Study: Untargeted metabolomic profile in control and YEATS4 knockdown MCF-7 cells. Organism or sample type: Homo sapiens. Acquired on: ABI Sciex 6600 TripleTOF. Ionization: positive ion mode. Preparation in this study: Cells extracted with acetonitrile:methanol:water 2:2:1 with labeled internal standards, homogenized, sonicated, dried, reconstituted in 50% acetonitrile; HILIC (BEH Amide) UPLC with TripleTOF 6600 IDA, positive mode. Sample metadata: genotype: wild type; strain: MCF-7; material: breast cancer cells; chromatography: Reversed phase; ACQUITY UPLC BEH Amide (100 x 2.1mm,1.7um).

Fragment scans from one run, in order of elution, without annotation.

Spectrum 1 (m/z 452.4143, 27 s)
- (42.024) 33
- (43.057) 33
- (43.980) 33
- (45.035) 67
- (46.066) 33
- (71.088) 33
- (85.104) 33
- (89.062) 100
- (97.121) 33
- (98.986) 33
- (99.117) 33
- (113.133) 33
- (126.008) 33
- (133.092) 100

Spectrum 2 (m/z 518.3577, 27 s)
- (85.007) 20
- (89.066) 60
- (90.055) 20
- (99.049) 20
- (101.035) 20
- (123.053) 20
- (133.085) 20
- (136.059) 20
- (144.024) 20
- (159.071) 80
- (239.157) 60
- (381.312) 100
- (421.369) 100
- (483.383) 40

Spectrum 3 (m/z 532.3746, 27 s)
- (45.035) 12
- (48.014) 12
- (55.017) 12
- (57.076) 24
- (85.100) 24
- (89.065) 36
- (133.087) 36
- (143.016) 100
- (161.031) 24
- (197.226) 24
- (239.161) 24
- (329.221) 48
- (346.232) 24
- (435.385) 80

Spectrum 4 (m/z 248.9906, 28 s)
- (49.896) 50
- (62.978) 100
- (73.019) 50
- (83.021) 50
- (117.040) 50
- (134.155) 50
- (137.837) 50
- (146.812) 50
- (146.996) 50
- (152.067) 50
- (162.046) 50
- (169.014) 50
- (181.001) 50
- (193.245) 50

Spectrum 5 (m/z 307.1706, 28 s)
- (55.054) 33
- (57.071) 19
- (67.054) 15
- (69.071) 100
- (71.051) 26
- (79.055) 16
- (81.072) 27
- (83.087) 35
- (93.072) 12
- (95.086) 40
- (97.103) 24
- (107.086) 19
- (109.106) 23
- (121.104) 10

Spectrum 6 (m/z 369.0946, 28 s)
- (55.058) 7
- (69.068) 7
- (79.055) 7
- (109.108) 7
- (123.048) 10
- (141.071) 7
- (147.119) 7
- (197.066) 10
- (261.034) 100
- (273.096) 10
- (275.050) 32
- (287.118) 13
- (288.124) 10
- (369.097) 63

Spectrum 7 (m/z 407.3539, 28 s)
- (45.037) 67
- (55.935) 33
- (85.104) 67
- (89.062) 100
- (133.098) 67
- (149.134) 33
- (174.029) 67
- (174.896) 33
- (197.054) 33
- (261.030) 67
- (275.045) 67
- (287.123) 67
- (369.095) 67
- (369.408) 67

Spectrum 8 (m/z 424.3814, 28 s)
- (45.033) 49
- (69.068) 16
- (71.093) 33
- (71.993) 16
- (85.116) 16
- (89.063) 100
- (104.065) 16
- (111.114) 16
- (117.095) 33
- (123.870) 16
- (133.092) 82
- (177.116) 33
- (239.155) 33
- (383.081) 33

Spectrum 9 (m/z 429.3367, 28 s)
- (41.977) 16
- (45.917) 16
- (53.013) 16
- (73.048) 16
- (85.102) 16
- (102.036) 16
- (136.064) 32
- (168.010) 16
- (170.932) 16
- (171.071) 16
- (189.080) 16
- (199.123) 16
- (228.052) 32
- (429.339) 100

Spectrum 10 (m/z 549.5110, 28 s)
- (57.069) 7
- (71.086) 7
- (83.087) 7
- (89.062) 15
- (95.126) 7
- (109.102) 7
- (133.098) 15
- (177.120) 22
- (258.265) 15
- (283.185) 15
- (284.199) 15
- (418.115) 15
- (452.386) 100
- (549.505) 30

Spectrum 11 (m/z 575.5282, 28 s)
- (58.908) 14
- (67.054) 14
- (71.067) 14
- (89.875) 14
- (95.090) 28
- (111.119) 14
- (137.136) 14
- (141.952) 14
- (171.047) 14
- (183.064) 14
- (265.263) 28
- (452.389) 28
- (549.511) 28
- (575.525) 100

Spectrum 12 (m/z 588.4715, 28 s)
- (45.038) 33
- (45.975) 33
- (88.921) 33
- (133.095) 33
- (153.199) 33
- (172.889) 33
- (174.066) 33
- (175.121) 33
- (177.120) 33
- (179.880) 33
- (233.192) 33
- (309.204) 67
- (571.450) 100
- (575.529) 67

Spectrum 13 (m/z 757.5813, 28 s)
- (139.004) 8
- (166.861) 8
- (179.871) 8
- (246.078) 8
- (250.959) 8
- (269.033) 8
- (281.068) 8
- (304.039) 8
- (315.131) 8
- (355.064) 8
- (363.042) 8
- (458.288) 16
- (503.121) 16
- (603.566) 100

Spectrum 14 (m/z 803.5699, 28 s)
- (121.098) 16
- (124.895) 16
- (131.081) 16
- (135.069) 16
- (159.123) 31
- (213.178) 31
- (311.256) 63
- (339.298) 47
- (422.659) 31
- (458.288) 31
- (522.280) 31
- (603.569) 78
- (649.568) 100
- (786.555) 47

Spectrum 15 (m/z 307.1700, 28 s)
- (55.052) 22
- (57.068) 22
- (67.049) 29
- (69.066) 100
- (71.084) 22
- (79.049) 15
- (81.064) 22
- (83.082) 22
- (85.060) 22
- (95.080) 71
- (97.061) 15
- (109.096) 37
- (123.107) 22
- (135.107) 22

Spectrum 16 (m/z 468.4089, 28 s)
- (45.034) 26
- (57.076) 19
- (71.088) 40
- (85.103) 19
- (89.062) 100
- (97.103) 13
- (99.116) 13
- (113.131) 13
- (133.090) 61
- (169.202) 13
- (177.116) 19
- (239.152) 19
- (257.261) 13
- (451.380) 19

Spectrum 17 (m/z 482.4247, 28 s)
- (57.071) 100
- (85.104) 33
- (89.061) 100
- (97.105) 67
- (125.069) 33
- (126.042) 33
- (133.093) 33
- (177.120) 67
- (178.223) 33
- (187.077) 33
- (215.041) 33
- (227.177) 33
- (247.191) 33
- (283.188) 100

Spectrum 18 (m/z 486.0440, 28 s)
- (53.923) 9
- (69.048) 9
- (101.060) 9
- (125.905) 9
- (127.995) 9
- (133.105) 9
- (135.936) 9
- (139.004) 18
- (140.996) 9
- (218.797) 18
- (303.018) 37
- (304.029) 18
- (305.005) 100
- (440.037) 18

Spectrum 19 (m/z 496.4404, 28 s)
- (49.901) 20
- (57.069) 20
- (69.071) 20
- (71.086) 40
- (85.103) 40
- (89.062) 100
- (97.073) 20
- (116.908) 20
- (133.087) 60
- (141.011) 40
- (177.120) 20
- (195.124) 20
- (244.109) 20
- (251.897) 20

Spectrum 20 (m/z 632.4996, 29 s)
- (89.063) 50
- (131.094) 50
- (133.090) 50
- (177.122) 50
- (201.169) 50
- (233.198) 50
- (250.997) 50
- (333.286) 50
- (517.582) 50
- (559.396) 50
- (597.497) 50
- (615.292) 50
- (615.463) 100
- (632.499) 75

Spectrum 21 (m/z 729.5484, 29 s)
- (50.980) 3
- (64.080) 3
- (119.058) 3
- (141.073) 7
- (151.944) 3
- (237.231) 7
- (256.115) 3
- (262.219) 3
- (283.287) 3
- (311.269) 7
- (430.246) 7
- (524.505) 7
- (563.248) 10
- (575.535) 100

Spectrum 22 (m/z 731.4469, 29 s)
- (147.110) 3
- (163.120) 3
- (166.128) 3
- (184.946) 3
- (195.967) 3
- (207.222) 3
- (324.888) 7
- (386.279) 7
- (569.325) 7
- (575.515) 17
- (576.524) 7
- (577.547) 57
- (729.178) 7
- (731.438) 100

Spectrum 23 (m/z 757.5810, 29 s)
- (135.123) 6
- (140.848) 6
- (221.090) 6
- (233.819) 6
- (238.816) 6
- (240.221) 6
- (281.063) 19
- (458.285) 13
- (577.536) 31
- (603.562) 100
- (663.474) 13
- (669.213) 13
- (677.539) 13
- (731.445) 44

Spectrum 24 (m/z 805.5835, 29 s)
- (149.137) 11
- (156.146) 6
- (159.123) 6
- (175.121) 6
- (213.169) 11
- (225.167) 11
- (311.261) 11
- (341.310) 11
- (460.306) 11
- (603.566) 22
- (651.557) 100
- (677.521) 17
- (788.555) 28
- (805.584) 11

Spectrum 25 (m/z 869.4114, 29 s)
- (119.088) 1
- (341.136) 1
- (365.239) 1
- (395.252) 2
- (459.230) 1
- (633.249) 1
- (651.564) 1
- (751.324) 6
- (791.359) 2
- (869.409) 100

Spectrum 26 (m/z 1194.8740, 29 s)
- (395.246) 1
- (459.233) 1
- (731.449) 1
- (751.336) 2
- (791.355) 1
- (841.431) 1
- (869.409) 32
- (897.504) 2
- (953.584) 1
- (1191.111) 1
- (1194.869) 100

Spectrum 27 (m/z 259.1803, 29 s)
- (41.039) 13
- (57.067) 100
- (71.085) 13
- (97.093) 13
- (111.114) 25
- (119.079) 13
- (145.096) 25
- (145.931) 13
- (147.071) 13
- (157.088) 13
- (159.033) 13
- (185.083) 25
- (188.070) 75
- (203.096) 66

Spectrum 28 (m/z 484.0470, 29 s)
- (69.071) 7
- (81.076) 14
- (101.060) 7
- (123.120) 7
- (125.002) 7
- (136.065) 14
- (137.140) 7
- (139.001) 14
- (141.013) 7
- (150.070) 7
- (177.925) 7
- (203.113) 14
- (302.026) 27
- (303.013) 100

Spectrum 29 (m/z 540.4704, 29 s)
- (70.949) 40
- (71.089) 40
- (89.063) 100
- (117.077) 40
- (133.085) 80
- (283.055) 60
- (284.047) 40
- (285.071) 40
- (303.016) 40
- (327.202) 40
- (329.321) 40
- (409.482) 40
- (418.049) 40
- (523.433) 60

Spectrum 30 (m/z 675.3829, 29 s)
- (59.032) 13
- (71.063) 13
- (79.928) 13
- (159.206) 13
- (162.858) 13
- (169.065) 13
- (205.129) 13
- (207.920) 13
- (223.876) 13
- (245.162) 13
- (247.237) 13
- (521.474) 26
- (587.474) 26
- (675.379) 100

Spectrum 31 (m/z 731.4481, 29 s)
- (71.091) 7
- (79.051) 7
- (80.990) 7
- (82.072) 7
- (111.106) 7
- (123.084) 7
- (125.127) 7
- (385.285) 21
- (386.301) 14
- (576.537) 14
- (577.536) 100
- (675.379) 14
- (683.423) 14
- (731.445) 74

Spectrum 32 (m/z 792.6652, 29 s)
- (102.881) 3
- (112.113) 3
- (116.951) 3
- (117.097) 3
- (130.067) 3
- (219.178) 100
- (351.287) 6
- (466.690) 6
- (513.396) 6
- (569.452) 15
- (574.491) 9
- (577.543) 6
- (731.438) 6
- (792.656) 39

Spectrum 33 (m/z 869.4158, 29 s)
- (119.088) 1
- (219.184) 1
- (341.139) 1
- (365.247) 1
- (395.252) 2
- (459.236) 2
- (633.228) 1
- (673.277) 1
- (751.328) 4
- (791.375) 2
- (792.668) 1
- (869.413) 100

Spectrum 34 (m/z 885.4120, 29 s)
- (767.322) 2
- (807.356) 1
- (869.417) 6
- (885.407) 100

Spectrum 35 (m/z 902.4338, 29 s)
- (767.322) 3
- (885.407) 100

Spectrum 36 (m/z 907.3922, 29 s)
- (882.653) 2
- (885.407) 71
- (890.449) 2
- (902.390) 7
- (904.583) 2
- (907.396) 100

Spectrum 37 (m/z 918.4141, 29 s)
- (46.055) 4
- (53.024) 4
- (89.092) 4
- (238.186) 4
- (243.914) 4
- (251.300) 4
- (259.932) 4
- (298.735) 4
- (300.284) 4
- (838.710) 9
- (901.390) 75
- (904.025) 9
- (907.387) 100
- (918.423) 9

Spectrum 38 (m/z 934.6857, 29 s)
- (415.192) 3
- (471.270) 4
- (527.328) 9
- (583.394) 4
- (637.322) 9
- (693.397) 23
- (731.453) 9
- (749.449) 66
- (787.513) 7
- (805.532) 28
- (861.587) 6
- (901.407) 4
- (917.674) 6
- (934.679) 100

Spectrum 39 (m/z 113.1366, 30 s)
- (41.036) 100
- (42.030) 43
- (43.028) 100
- (43.967) 43
- (51.973) 43
- (56.047) 50
- (57.002) 43
- (58.061) 50
- (58.968) 43
- (60.030) 43
- (63.942) 43
- (64.057) 43
- (64.981) 43
- (70.027) 100

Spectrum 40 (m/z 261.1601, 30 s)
- (65.038) 50
- (79.059) 50
- (84.044) 50
- (88.086) 50
- (91.038) 50
- (92.970) 50
- (94.934) 50
- (105.899) 50
- (107.090) 50
- (121.106) 50
- (133.046) 50
- (136.060) 100
- (136.992) 50
- (141.076) 50

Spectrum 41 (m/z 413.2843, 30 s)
- (57.070) 4
- (71.088) 7
- (149.029) 100
- (167.040) 2
- (413.278) 2

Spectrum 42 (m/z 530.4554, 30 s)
- (209.134) 1
- (292.212) 3
- (512.444) 1
- (530.453) 100

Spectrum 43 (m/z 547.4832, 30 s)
- (530.453) 100

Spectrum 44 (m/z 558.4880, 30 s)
- (530.453) 100
- (558.489) 70

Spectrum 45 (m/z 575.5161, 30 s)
- (558.486) 100

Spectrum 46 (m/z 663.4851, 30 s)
- (495.283) 10
- (551.358) 31
- (558.486) 100
- (607.418) 59
- (663.489) 39

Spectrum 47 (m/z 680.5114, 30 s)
- (495.277) 9
- (551.351) 17
- (607.411) 58
- (663.485) 100

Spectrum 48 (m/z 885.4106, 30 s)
- (119.090) 1
- (551.338) 1
- (607.425) 2
- (663.482) 3
- (689.285) 1
- (767.314) 2
- (807.352) 2
- (885.403) 100

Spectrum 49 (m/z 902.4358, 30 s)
- (767.329) 3
- (807.364) 2
- (885.407) 100

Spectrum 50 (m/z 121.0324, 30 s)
- (41.036) 9
- (50.020) 4
- (51.057) 4
- (51.987) 4
- (53.984) 4
- (55.053) 4
- (65.035) 100
- (77.034) 4
- (80.024) 4
- (93.025) 13
- (95.903) 4
- (111.034) 4
- (116.961) 4
- (121.036) 13

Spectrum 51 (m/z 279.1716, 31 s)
- (57.072) 10
- (149.029) 100

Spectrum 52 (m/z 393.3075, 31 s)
- (57.072) 10
- (71.086) 3
- (149.029) 100
- (150.031) 9
- (151.031) 5
- (309.214) 4
- (376.276) 15

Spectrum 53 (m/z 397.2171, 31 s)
- (83.051) 3
- (95.088) 3
- (107.090) 4
- (109.104) 4
- (111.047) 3
- (119.088) 100
- (133.072) 6
- (135.085) 21
- (150.033) 4
- (207.111) 4
- (263.139) 4
- (295.211) 35
- (325.222) 11
- (376.273) 14

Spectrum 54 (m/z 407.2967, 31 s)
- (57.070) 6
- (69.071) 15
- (71.088) 8
- (111.119) 7
- (129.130) 3
- (149.029) 100
- (167.040) 4

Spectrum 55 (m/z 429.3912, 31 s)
- (57.071) 26
- (69.071) 11
- (71.090) 21
- (111.119) 8
- (149.029) 100
- (163.119) 12
- (165.097) 73
- (177.094) 6
- (191.111) 9
- (205.127) 16
- (219.147) 7
- (301.159) 10
- (317.150) 10
- (429.392) 16

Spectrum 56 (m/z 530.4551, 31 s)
- (292.215) 3
- (456.380) 1
- (512.447) 1
- (530.453) 100

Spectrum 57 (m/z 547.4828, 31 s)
- (530.453) 100

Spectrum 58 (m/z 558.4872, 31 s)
- (530.457) 100
- (558.486) 33

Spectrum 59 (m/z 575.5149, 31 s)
- (530.463) 2
- (558.486) 100

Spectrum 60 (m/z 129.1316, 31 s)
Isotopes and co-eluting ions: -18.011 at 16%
- (41.041) 100
- (45.943) 29
- (46.064) 29
- (48.056) 29
- (50.012) 29
- (50.983) 29
- (57.036) 29
- (60.045) 29
- (63.029) 29
- (68.919) 29
- (69.993) 29
- (81.047) 33
- (82.048) 33
- (84.046) 33
